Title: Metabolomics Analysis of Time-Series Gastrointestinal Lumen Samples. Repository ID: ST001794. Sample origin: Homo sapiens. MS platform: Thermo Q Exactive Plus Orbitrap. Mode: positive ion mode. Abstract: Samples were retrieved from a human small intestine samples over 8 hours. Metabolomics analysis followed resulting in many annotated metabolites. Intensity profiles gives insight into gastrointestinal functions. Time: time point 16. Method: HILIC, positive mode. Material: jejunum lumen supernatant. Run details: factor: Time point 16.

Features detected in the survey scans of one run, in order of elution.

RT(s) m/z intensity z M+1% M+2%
103 133.0862 6.1e5 - - -
103 173.0789 5.1e5 - - -
104 260.0229 3.6e5 - - -
104 299.1397 1.5e6 1 21 -
104 301.1190 8.0e5 1 20 -
104 330.1582 4.0e5 - - -
104 299.1606 2.8e5 - - -
105 300.2024 9.0e5 - - -
105 333.1452 7.7e5 1 19 -
105 188.1284 3.1e5 - - -
105 283.1758 2.7e5 - - -
105 522.0746 2.5e6 1 23 11
105 74.0966 2.1e6 - - -
105 170.1179 5.5e5 - - -
105 442.1175 4.7e5 1 17 -
105 208.0972 4.1e5 - - -
105 233.1865 2.7e5 - - -
106 332.3319 1.1e6 1 23 -
106 118.0865 1.0e6 - - -
107 344.2288 4.6e5 - - -
107 325.1766 3.5e5 1 19 -
107 88.1123 9.2e5 - - -
108 213.0989 1.1e6 - - -
108 396.1120 2.1e6 1 18 4
108 304.3005 8.1e5 1 22 -
108 214.0360 3.6e5 - - -
109 262.0387 1.3e6 - - -
109 279.0652 6.4e5 1 11 -
109 388.2550 3.6e5 - - -
109 156.1023 3.6e5 - - -
109 174.1130 2.8e5 - - -
109 214.0325 6.0e5 - - -
109 276.1194 3.8e5 - - -
109 256.1759 3.6e5 - - -
109 259.0931 3.0e5 - - -
110 239.1493 5.9e5 1 12 -
110 74.0966 1.9e6 - - -
111 230.1030 7.3e5 - - -
111 275.1607 3.5e5 - - -
111 60.0447 8.1e5 - - -
111 214.1463 5.2e5 - - -
112 286.1404 2.6e6 1 13 -
113 291.0958 1.7e6 1 12 -
113 102.1280 1.3e6 - - -
113 139.0505 1.0e6 1 8 -
113 121.0399 6.9e5 - - -
113 368.3531 5.9e5 1 20 -
113 300.1561 4.7e5 1 9 -
113 230.1184 3.2e5 - - -
113 559.2018 2.6e5 - - -
113 74.0966 2.0e6 - - -
113 310.0751 1.2e6 1 17 -
113 60.0447 7.8e5 - - -
113 293.1138 3.1e5 - - -
114 104.0708 3.5e5 - - -
115 77.0388 1.6e6 - - -
116 464.1825 1.0e6 1 30 6
116 123.1000 8.8e5 1 3 -
116 509.2405 7.0e5 1 28 -
117 104.0708 2.7e5 - - -
117 74.0966 2.0e6 - - -
118 60.0447 7.4e5 - - -
118 101.0793 5.7e5 - - -
118 337.0857 3.5e5 - - -
118 126.0916 4.0e5 - - -
119 346.0963 6.0e5 1 15 6
120 88.1123 8.1e5 1 7 -
120 60.0447 7.2e5 - - -
120 311.1610 2.8e5 - - -
121 60.0447 7.9e5 - - -
122 101.0793 5.7e5 - - -
122 77.0386 1.7e6 1 7 -
122 214.1457 5.0e5 - - -
123 664.2915 2.9e5 1 38 36
123 582.2481 2.9e5 - - -
123 285.1814 2.6e5 - - -
124 123.1004 7.2e5 - - -
124 77.0388 1.4e6 1 10 -
125 74.0966 1.9e6 - - -
125 214.0303 5.0e5 - - -
125 348.3270 4.4e5 1 28 -
126 214.2532 9.7e5 1 15 -
126 92.0371 2.8e5 - - -
126 305.1503 4.4e5 1 21 -
127 60.0447 7.9e5 - - -
127 118.0655 2.5e6 - - -
127 230.2483 3.0e5 1 12 -
128 562.3968 5.5e5 1 30 -
128 288.0545 3.0e5 - - -
129 534.3651 1.6e6 1 29 7
129 77.0388 1.4e6 - - -
129 355.2851 6.5e5 - - -
129 539.3206 2.7e5 - - -
130 123.1001 6.9e5 - - -
131 88.1123 7.9e5 - - -
131 315.1347 3.0e5 1 26 -
132 214.0298 4.5e5 - - -
133 320.2954 3.2e5 - - -
133 144.9825 1.8e6 - - -
134 77.0387 1.5e6 - - -
